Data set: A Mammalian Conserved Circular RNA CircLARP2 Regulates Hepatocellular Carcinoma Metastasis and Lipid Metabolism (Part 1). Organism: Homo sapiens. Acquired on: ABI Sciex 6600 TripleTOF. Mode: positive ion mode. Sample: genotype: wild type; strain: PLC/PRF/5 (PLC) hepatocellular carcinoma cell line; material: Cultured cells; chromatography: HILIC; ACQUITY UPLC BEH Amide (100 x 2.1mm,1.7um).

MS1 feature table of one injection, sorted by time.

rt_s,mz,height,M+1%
189,598.292,3.0e3,-
189,313.274,2.4e3,-
190,603.536,4.6e3,-
190,112.050,4.3e3,-
190,281.094,2.9e3,-
190,318.091,2.3e3,-
191,527.290,8.0e3,-
191,504.304,4.0e3,-
191,156.075,3.1e3,-
191,502.290,2.0e4,24
191,150.057,1.0e4,-
191,296.147,4.4e3,-
191,208.133,3.2e3,-
191,279.170,3.1e3,-
191,542.305,2.9e3,29
192,388.226,2.1e4,22
192,411.355,6.4e3,25
192,323.109,6.0e3,-
192,152.054,2.6e3,-
192,500.270,2.5e3,29
193,192.101,2.1e4,12
193,216.097,4.7e3,-
193,500.276,2.7e3,28
193,462.295,2.6e3,-
193,295.203,2.5e3,-
194,493.375,8.8e3,27
194,478.289,2.9e3,30
194,216.068,2.8e3,-
195,454.290,1.4e4,22
195,653.546,1.3e4,41
195,649.516,7.1e3,45
195,491.358,6.5e3,33
196,158.152,9.4e3,-
196,641.546,4.8e3,43
196,655.561,4.6e3,41
196,639.531,3.8e3,48
196,907.524,3.7e3,47
196,385.339,3.3e3,-
196,369.143,2.6e3,37
196,623.499,1.0e4,49
